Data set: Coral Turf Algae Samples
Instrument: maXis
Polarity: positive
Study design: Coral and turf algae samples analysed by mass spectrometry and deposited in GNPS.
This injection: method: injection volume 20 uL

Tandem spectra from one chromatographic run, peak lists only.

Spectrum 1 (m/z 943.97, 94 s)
674.64 / 374
730.55 / 417
809.24 / 385
846.74 / 385
901.87 / 385
912.98 / 396
943.99 / 10000

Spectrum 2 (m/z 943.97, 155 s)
107.97 / 339
556.72 / 384
831.02 / 331
847.64 / 446
866.08 / 331
879.70 / 321
943.99 / 10000
944.13 / 259
944.24 / 375

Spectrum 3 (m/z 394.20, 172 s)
149.10 / 2096
209.07 / 2144
210.02 / 2382
248.09 / 2144
249.09 / 2096
267.03 / 2144
271.06 / 2096
280.10 / 2525
286.15 / 2430
321.92 / 2333
324.14 / 2192
330.18 / 2144
335.13 / 2192
347.20 / 2953
353.18 / 2144
356.17 / 3145
359.06 / 2333
361.73 / 2096
364.36 / 2287
379.18 / 3097
382.64 / 2382
384.04 / 2525
386.21 / 2192
387.15 / 2858
387.72 / 2430
392.23 / 2477
392.64 / 2239
394.21 / 10000

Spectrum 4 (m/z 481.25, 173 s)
131.08 / 803
176.07 / 740
191.12 / 819
197.13 / 724
216.06 / 724
243.07 / 630
252.11 / 756
259.61 / 756
272.13 / 771
291.60 / 898
296.16 / 787
333.14 / 724
337.16 / 677
354.02 / 771
365.18 / 677
375.68 / 646
398.41 / 693
409.45 / 630
415.96 / 756
421.37 / 787
434.93 / 787
462.73 / 709
465.57 / 756
465.61 / 662
467.25 / 724
476.72 / 677
481.16 / 662
481.26 / 10000

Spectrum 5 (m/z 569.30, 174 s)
129.07 / 811
130.09 / 724
136.09 / 811
212.61 / 845
214.03 / 724
245.08 / 1379
262.00 / 811
263.12 / 724
267.08 / 811
300.12 / 811
306.17 / 742
308.10 / 811
322.16 / 776
351.21 / 793
353.21 / 811
382.04 / 845
423.15 / 793
428.04 / 724
482.26 / 742
487.73 / 742
501.75 / 742
512.24 / 1035
526.25 / 811
537.74 / 724
539.95 / 897
567.30 / 759
569.19 / 724
569.31 / 10000

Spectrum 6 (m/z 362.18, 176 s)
124.08 / 1232
130.09 / 898
133.08 / 898
143.09 / 939
151.06 / 1148
163.03 / 939
168.17 / 877
177.12 / 1337
177.61 / 1044
199.12 / 1002
216.89 / 1127
223.06 / 898
223.98 / 877
257.98 / 1023
264.58 / 981
270.13 / 898
296.09 / 1337
303.06 / 919
305.51 / 898
312.17 / 1232
316.18 / 981
333.15 / 1211
340.70 / 1044
345.65 / 939
349.13 / 919
360.21 / 939
360.32 / 1127
362.19 / 10000

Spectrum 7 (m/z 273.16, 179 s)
68.03 / 607
97.81 / 720
109.10 / 579
127.12 / 551
129.09 / 565
140.39 / 508
151.06 / 565
156.12 / 692
158.96 / 607
169.05 / 692
170.10 / 593
171.08 / 537
198.07 / 551
203.04 / 621
214.87 / 763
216.08 / 522
222.07 / 551
223.10 / 593
231.00 / 537
235.00 / 551
237.19 / 664
243.78 / 706
270.27 / 819
271.01 / 593
271.08 / 678
271.13 / 593
271.15 / 1271
273.17 / 10000

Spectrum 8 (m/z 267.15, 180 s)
91.20 / 664
95.09 / 752
125.09 / 839
135.12 / 874
161.00 / 664
165.54 / 752
167.00 / 734
171.08 / 717
173.09 / 734
174.06 / 717
179.04 / 1014
179.07 / 699
189.09 / 717
207.03 / 839
218.55 / 979
219.06 / 769
221.13 / 752
223.14 / 804
233.12 / 734
235.00 / 752
245.95 / 822
247.07 / 717
263.92 / 804
265.15 / 1818
265.18 / 1171
267.12 / 1748
267.16 / 10000
267.25 / 717

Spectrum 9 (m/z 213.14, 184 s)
72.53 / 726
96.11 / 590
111.04 / 681
112.04 / 726
125.99 / 711
127.03 / 651
127.05 / 666
129.05 / 620
131.09 / 666
133.98 / 590
134.56 / 651
135.05 / 817
148.52 / 620
151.11 / 605
159.76 / 756
164.56 / 575
166.35 / 605
170.02 / 651
172.04 / 575
180.50 / 696
192.52 / 651
194.97 / 696
195.13 / 1694
202.13 / 862
211.02 / 756
212.96 / 575
213.11 / 696
213.14 / 10000

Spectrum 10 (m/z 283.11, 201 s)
78.37 / 480
97.03 / 367
98.85 / 386
133.01 / 565
139.00 / 517
144.09 / 480
162.97 / 386
164.93 / 357
165.12 / 480
175.07 / 527
176.98 / 452
177.56 / 574
183.09 / 470
190.13 / 376
211.06 / 1675
213.14 / 367
219.17 / 386
226.08 / 442
227.51 / 452
236.05 / 442
242.18 / 376
246.44 / 442
251.42 / 405
252.03 / 546
263.15 / 508
281.17 / 386
283.12 / 10000
283.41 / 376

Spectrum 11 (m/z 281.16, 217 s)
103.42 / 620
139.11 / 1038
171.06 / 1167
213.01 / 547
215.92 / 562
219.13 / 519
224.95 / 591
234.09 / 1355
237.96 / 648
253.03 / 519
264.25 / 822
279.11 / 605
279.20 / 778
281.17 / 10000
281.45 / 605

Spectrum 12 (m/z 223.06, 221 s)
101.95 / 1327
105.07 / 1294
119.00 / 1650
137.01 / 1230
149.05 / 2072
162.97 / 1359
179.14 / 1198
180.98 / 1327
181.99 / 1198
189.16 / 1165
191.00 / 4758
192.01 / 1036
192.99 / 1165
195.00 / 1294
196.98 / 1165
197.94 / 1715
201.56 / 1165
205.08 / 1198
207.03 / 10000
208.03 / 1715
209.01 / 8218
210.02 / 906
211.01 / 971
223.06 / 2460

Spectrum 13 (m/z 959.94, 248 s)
329.23 / 587
572.22 / 507
622.85 / 653
657.70 / 467
667.93 / 600
701.08 / 467
701.73 / 560
744.75 / 680
748.71 / 493
751.29 / 733
762.43 / 480
776.95 / 560
786.08 / 720
872.20 / 480
879.96 / 653
881.17 / 573
927.53 / 787
946.79 / 507
959.78 / 480
959.96 / 10000

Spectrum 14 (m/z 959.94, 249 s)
133.98 / 736
536.79 / 604
685.16 / 574
766.14 / 545
799.36 / 545
844.60 / 574
850.83 / 560
853.14 / 589
861.67 / 560
907.12 / 515
959.97 / 10000

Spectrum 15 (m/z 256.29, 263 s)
60.83 / 676
150.91 / 587
151.92 / 529
154.97 / 529
163.08 / 749
165.95 / 558
166.90 / 543
168.93 / 676
181.95 / 602
183.91 / 646
191.98 / 558
195.92 / 573
198.44 / 514
203.94 / 514
213.57 / 676
213.92 / 1381
218.34 / 764
224.07 / 734
228.41 / 573
231.93 / 661
232.03 / 529
236.94 / 602
248.90 / 573
256.12 / 617
256.21 / 676
256.26 / 661
256.30 / 10000

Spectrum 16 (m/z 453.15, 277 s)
107.97 / 453
109.93 / 345
133.99 / 621
176.83 / 364
180.84 / 374
251.12 / 355
277.82 / 414
285.09 / 345
286.27 / 443
292.93 / 364
309.94 / 453
329.07 / 463
340.91 / 364
341.23 / 325
394.96 / 414
399.55 / 463
411.27 / 443
413.25 / 335
414.90 / 443
423.54 / 424
424.05 / 394
424.17 / 414
451.26 / 374
453.17 / 10000

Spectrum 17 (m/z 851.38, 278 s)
188.89 / 933
311.49 / 1075
437.19 / 10000
437.31 / 710
438.19 / 2394
438.24 / 974
438.34 / 730
439.21 / 649
440.21 / 892
505.07 / 974
530.82 / 872
645.85 / 791
647.83 / 872
658.70 / 791
704.70 / 791
713.69 / 771
767.67 / 710
770.58 / 852
807.99 / 1177
808.83 / 872
809.01 / 933
815.34 / 751
832.05 / 730
851.23 / 832

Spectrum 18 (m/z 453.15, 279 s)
190.88 / 323
326.56 / 338
356.87 / 315
359.25 / 346
359.38 / 338
368.84 / 354
398.37 / 315
434.04 / 300
437.19 / 300
453.17 / 10000
453.23 / 576
453.28 / 315

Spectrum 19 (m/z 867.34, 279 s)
133.99 / 306
210.11 / 385
312.70 / 306
324.56 / 400
437.20 / 338
453.17 / 10000
453.34 / 322
453.37 / 314
454.17 / 3816
455.17 / 1522
456.17 / 1177
457.18 / 298
492.00 / 322
579.85 / 290
592.72 / 290
608.24 / 353
654.69 / 298
675.76 / 400
741.71 / 290
765.68 / 361
793.97 / 338
814.99 / 275

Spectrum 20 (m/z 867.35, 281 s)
156.95 / 684
198.06 / 601
437.18 / 468
438.33 / 651
450.22 / 684
453.17 / 10000
454.17 / 2688
455.17 / 751
456.16 / 468
479.92 / 584
643.76 / 651
658.86 / 1085
660.77 / 968
663.60 / 668
738.21 / 718
747.99 / 684
776.97 / 851
778.28 / 584
790.60 / 634
800.75 / 618
834.91 / 734

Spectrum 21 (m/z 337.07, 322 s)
87.85 / 365
165.09 / 295
267.05 / 318
270.87 / 303
271.41 / 334
277.18 / 295
294.39 / 334
303.91 / 357
306.38 / 303
333.51 / 186
335.21 / 264
336.97 / 334
337.07 / 10000
337.23 / 481

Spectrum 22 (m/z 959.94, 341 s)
95.12 / 840
158.97 / 672
243.94 / 825
278.21 / 657
508.85 / 595
522.71 / 534
620.96 / 550
680.69 / 641
699.63 / 550
704.85 / 703
709.12 / 580
712.67 / 580
716.03 / 580
786.25 / 534
799.32 / 687
818.71 / 931
827.82 / 703
846.91 / 611
849.08 / 550
879.63 / 657
881.73 / 550
893.67 / 687
910.00 / 580
915.93 / 748
949.96 / 595
959.56 / 565
959.96 / 10000
960.04 / 1572

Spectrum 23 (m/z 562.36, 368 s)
46.83 / 769
86.00 / 687
104.11 / 2832
105.11 / 671
132.10 / 1375
248.12 / 638
252.15 / 655
288.92 / 573
295.96 / 622
322.89 / 851
342.86 / 851
343.12 / 655
393.26 / 720
419.18 / 573
424.89 / 802
425.14 / 605
445.22 / 720
445.85 / 573
474.18 / 720
496.75 / 671
511.99 / 622
532.78 / 573
547.34 / 638
562.37 / 10000
562.54 / 475

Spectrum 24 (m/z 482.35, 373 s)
46.41 / 521
65.45 / 616
98.99 / 685
104.11 / 1165
105.10 / 644
125.00 / 1713
158.04 / 507
166.06 / 630
184.07 / 2206
185.09 / 534
191.08 / 479
269.22 / 603
371.16 / 438
433.77 / 671
450.25 / 726
457.80 / 479
482.36 / 10000

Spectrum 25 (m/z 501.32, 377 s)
104.11 / 1527
146.98 / 840
158.96 / 703
216.93 / 635
226.96 / 840
227.96 / 927
235.14 / 1012
318.81 / 875
361.09 / 703
401.24 / 566
427.11 / 686
445.27 / 10000
446.28 / 1235
457.17 / 669
470.07 / 617
496.32 / 703
498.81 / 652
501.33 / 2075

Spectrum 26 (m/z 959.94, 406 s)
226.95 / 862
372.91 / 616
393.29 / 757
443.20 / 616
672.17 / 792
809.57 / 687
842.86 / 669
848.66 / 757
860.70 / 828
863.58 / 739
874.94 / 669
880.21 / 563
897.11 / 616
900.62 / 775
959.96 / 10000

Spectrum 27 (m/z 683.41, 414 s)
135.05 / 598
183.09 / 673
213.11 / 643
213.56 / 553
217.05 / 553
226.96 / 1539
319.03 / 882
343.13 / 628
350.19 / 568
402.92 / 658
441.88 / 613
463.80 / 688
481.05 / 568
484.69 / 613
487.26 / 703
503.06 / 598
508.75 / 523
519.16 / 538
563.50 / 523
597.33 / 418
597.82 / 553
614.35 / 568
625.37 / 523
679.43 / 688
683.43 / 10000

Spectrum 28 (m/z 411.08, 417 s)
87.96 / 191
206.13 / 195
212.90 / 179
225.05 / 132
240.32 / 166
241.19 / 187
265.07 / 157
301.15 / 136
319.07 / 153
336.63 / 187
353.30 / 174
371.17 / 285
373.43 / 157
386.54 / 136
387.24 / 289
395.95 / 161
409.11 / 174
411.09 / 10000
411.30 / 195

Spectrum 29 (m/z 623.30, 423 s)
120.97 / 905
141.07 / 761
171.03 / 1091
176.99 / 1914
180.59 / 741
235.05 / 864
248.17 / 1152
256.94 / 885
265.04 / 844
266.01 / 823
280.87 / 782
283.02 / 1399
301.84 / 988
330.94 / 967
341.30 / 3765
342.32 / 864
351.12 / 823
391.82 / 823
443.25 / 1091
444.26 / 1584
455.77 / 782
458.97 / 741
461.34 / 947
470.30 / 761
475.13 / 761
620.89 / 823
623.22 / 1255
623.32 / 10000

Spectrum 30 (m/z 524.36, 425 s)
104.11 / 731
106.05 / 407
111.12 / 407
125.00 / 387
181.02 / 407
184.07 / 4358
185.08 / 387
260.05 / 721
310.50 / 428
341.31 / 3867
342.31 / 1118
354.30 / 731
356.22 / 397
372.16 / 407
419.77 / 491
421.27 / 2340
421.33 / 449
422.28 / 1181
452.78 / 460
467.47 / 512
469.29 / 407
498.47 / 491
499.01 / 522
507.51 / 407
508.30 / 1536
508.40 / 575
509.31 / 522
524.37 / 10000

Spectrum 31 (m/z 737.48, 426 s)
226.95 / 1228
239.06 / 855
264.28 / 877
313.22 / 789
330.89 / 768
467.90 / 768
612.74 / 965
625.24 / 1316
737.50 / 10000

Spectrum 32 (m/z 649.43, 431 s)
158.96 / 778
164.93 / 734
168.94 / 837
230.93 / 807
243.95 / 558
277.17 / 543
369.16 / 676
417.82 / 661
446.88 / 999
480.78 / 558
518.89 / 587
536.64 / 529
549.91 / 851
591.73 / 514
598.66 / 617
609.23 / 558
647.41 / 720
647.47 / 896
649.31 / 602
649.45 / 10000

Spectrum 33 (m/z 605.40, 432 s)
177.10 / 658
238.85 / 806
362.92 / 691
378.88 / 757
483.24 / 592
548.08 / 691
558.66 / 724
568.06 / 641
579.77 / 609
605.42 / 10000

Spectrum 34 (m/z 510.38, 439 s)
104.11 / 2695
105.11 / 781
125.01 / 734
135.00 / 686
158.96 / 829
166.06 / 686
173.07 / 574
181.09 / 750
184.07 / 1738
235.13 / 654
237.89 / 654
271.36 / 718
283.68 / 638
297.25 / 702
298.23 / 781
311.00 / 654
315.24 / 590
340.76 / 574
389.24 / 638
433.95 / 654
448.82 / 654
464.81 / 622
465.16 / 574
495.38 / 1212
507.82 / 909
507.92 / 574
510.29 / 814
510.39 / 10000

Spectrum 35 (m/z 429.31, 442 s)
68.23 / 750
108.09 / 828
158.96 / 769
226.95 / 1223
263.10 / 710
283.13 / 710
283.16 / 1085
284.17 / 908
293.69 / 789
329.20 / 887
344.24 / 848
345.80 / 769
381.67 / 1164
391.83 / 730
415.14 / 690
426.76 / 1025
427.30 / 828
427.34 / 710
429.25 / 710
429.32 / 10000

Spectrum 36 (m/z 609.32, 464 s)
152.07 / 554
162.94 / 491
209.64 / 504
226.95 / 479
280.87 / 466
301.14 / 428
302.24 / 441
426.27 / 441
492.86 / 516
498.42 / 542
553.51 / 605
607.32 / 453
609.34 / 10000

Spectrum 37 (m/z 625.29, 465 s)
158.96 / 671
216.91 / 618
220.99 / 618
226.96 / 636
288.91 / 495
413.98 / 636
445.85 / 813
475.13 / 742
477.64 / 707
565.13 / 654
589.28 / 671
591.17 / 618
604.20 / 636
625.31 / 10000

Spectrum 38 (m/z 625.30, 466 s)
144.07 / 652
208.12 / 1020
226.95 / 769
229.55 / 803
234.12 / 619
326.86 / 669
330.86 / 619
333.23 / 652
344.08 / 769
346.12 / 685
444.34 / 703
444.85 / 585
452.85 / 619
454.78 / 736
457.83 / 652
564.23 / 585
579.23 / 585
588.09 / 703
592.19 / 736
600.15 / 602
608.33 / 736
620.79 / 652
622.39 / 619
623.28 / 602
623.46 / 619
625.31 / 10000

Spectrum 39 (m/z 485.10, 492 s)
113.96 / 64
133.13 / 98
190.87 / 65
198.11 / 62
216.92 / 79
224.12 / 76
226.96 / 74
227.07 / 72
242.09 / 67
316.10 / 69
346.80 / 76
373.10 / 64
387.67 / 84
416.08 / 69
416.78 / 69
418.39 / 69
420.36 / 71
428.85 / 69
443.00 / 64
446.10 / 74
452.30 / 71
470.11 / 69
475.20 / 77
482.29 / 112
483.33 / 67
485.11 / 10000
485.28 / 98
485.38 / 83

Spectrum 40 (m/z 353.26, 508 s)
66.73 / 311
95.16 / 396
139.15 / 297
156.96 / 297
169.14 / 368
182.01 / 304
191.22 / 290
240.14 / 368
249.14 / 1047
251.16 / 318
274.37 / 255
282.91 / 318
285.00 / 276
295.28 / 304
314.29 / 247
331.30 / 997
332.31 / 269
346.04 / 354
350.76 / 460
351.23 / 679
353.27 / 10000
353.36 / 347

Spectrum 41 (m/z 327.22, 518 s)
200.02 / 544
232.97 / 559
243.04 / 761
250.98 / 605
279.23 / 621
281.37 / 761
282.29 / 621
285.28 / 652
294.28 / 1041
295.28 / 605
313.28 / 621
325.27 / 1149
327.23 / 10000

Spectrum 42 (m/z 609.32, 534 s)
125.07 / 719
184.89 / 719
226.96 / 599
284.48 / 873
288.91 / 616
323.15 / 993
370.88 / 805
414.84 / 599
453.29 / 668
464.28 / 634
474.70 / 634
475.81 / 634
490.35 / 616
537.34 / 685
541.69 / 719
562.71 / 599
605.34 / 599
606.40 / 1661
606.54 / 719
606.90 / 2397
607.31 / 497
607.40 / 1301
609.34 / 10000
609.43 / 976

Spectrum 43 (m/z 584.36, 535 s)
133.09 / 963
135.05 / 879
158.97 / 900
167.92 / 1004
175.03 / 774
177.12 / 816
226.95 / 2029
242.92 / 879
243.23 / 795
254.90 / 1004
255.08 / 1067
263.17 / 920
273.11 / 774
276.66 / 983
286.12 / 1025
288.93 / 920
362.92 / 795
449.85 / 816
503.11 / 1004
520.83 / 795
541.86 / 1109
548.85 / 795
581.35 / 1506
582.04 / 795
582.33 / 879
582.40 / 920
582.73 / 900
584.38 / 10000

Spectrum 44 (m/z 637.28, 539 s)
136.14 / 451
147.12 / 1383
187.01 / 521
226.95 / 902
227.05 / 591
227.94 / 431
239.05 / 591
283.12 / 481
283.25 / 601
288.93 / 441
311.29 / 792
336.90 / 471
337.02 / 3367
338.03 / 1182
393.09 / 2595
394.08 / 731
413.05 / 471
428.34 / 491
430.92 / 511
469.12 / 561
470.13 / 872
525.18 / 1993
577.85 / 531
581.25 / 2656
582.24 / 892
583.25 / 822
637.31 / 10000
637.56 / 451

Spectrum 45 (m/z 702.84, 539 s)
115.62 / 344
158.97 / 271
187.02 / 271
226.95 / 461
363.15 / 344
423.33 / 264
425.92 / 381
430.91 / 615
480.33 / 315
487.46 / 264
518.12 / 439
547.96 / 352
564.73 / 381
566.87 / 249
567.92 / 256
585.41 / 278
634.87 / 278
658.22 / 381
659.15 / 447
659.29 / 10000
660.29 / 5156
660.52 / 256
661.29 / 1033
661.62 / 271
662.31 / 645
677.30 / 381
700.33 / 439
701.32 / 278

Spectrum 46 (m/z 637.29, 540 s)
147.12 / 677
163.02 / 266
189.17 / 226
226.95 / 208
227.05 / 300
239.05 / 615
240.05 / 189
243.95 / 149
261.00 / 246
295.11 / 223
313.13 / 176
314.13 / 179
337.03 / 2605
338.03 / 548
351.17 / 238
393.09 / 2771
394.09 / 888
413.05 / 176
449.14 / 211
469.12 / 963
470.12 / 203
525.18 / 1350
526.18 / 315
527.18 / 191
581.24 / 3547
582.25 / 965
583.24 / 308
637.31 / 10000

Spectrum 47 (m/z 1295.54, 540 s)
158.96 / 399
226.95 / 320
612.85 / 370
637.30 / 809
638.31 / 670
658.77 / 380
659.29 / 10000
659.43 / 310
660.29 / 3208
661.30 / 1368
662.30 / 330
662.34 / 290
663.76 / 350
666.37 / 439
678.28 / 460
682.57 / 380
701.30 / 380
931.68 / 380
977.30 / 430
978.93 / 270
1144.08 / 370
1231.11 / 410
1295.59 / 1438

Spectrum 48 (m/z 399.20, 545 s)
130.93 / 734
291.26 / 686
302.16 / 718
367.65 / 638
377.00 / 558
384.33 / 574
397.25 / 415
397.32 / 702
399.21 / 10000
399.26 / 877
399.31 / 925

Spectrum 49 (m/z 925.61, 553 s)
163.20 / 558
224.87 / 682
226.96 / 651
226.98 / 589
243.93 / 574
260.93 / 775
309.32 / 667
321.92 / 915
379.28 / 698
454.95 / 682
524.83 / 558
529.35 / 790
537.27 / 635
539.90 / 543
565.97 / 527
641.86 / 651
650.85 / 790
678.03 / 667
687.65 / 651
789.99 / 1256
790.98 / 635
827.74 / 775
857.05 / 543
920.74 / 543
922.01 / 10000
922.68 / 605
923.01 / 4094
924.01 / 1039

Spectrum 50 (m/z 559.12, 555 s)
184.93 / 134
216.93 / 134
224.07 / 134
225.07 / 227
269.08 / 159
288.92 / 271
301.21 / 588
310.20 / 148
348.33 / 166
352.95 / 191
369.09 / 134
431.09 / 130
433.31 / 159
461.26 / 148
472.13 / 144
474.70 / 144
493.24 / 130
513.36 / 137
526.08 / 195
528.80 / 148
533.15 / 206
538.35 / 144
554.88 / 152
556.34 / 170
557.36 / 130
557.39 / 152
559.13 / 10000
559.39 / 184

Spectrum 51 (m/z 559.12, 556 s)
225.07 / 61
226.06 / 72
299.09 / 61
301.21 / 165
302.21 / 61
357.06 / 60
373.10 / 142
492.14 / 73
559.13 / 10000
559.38 / 89
559.43 / 72
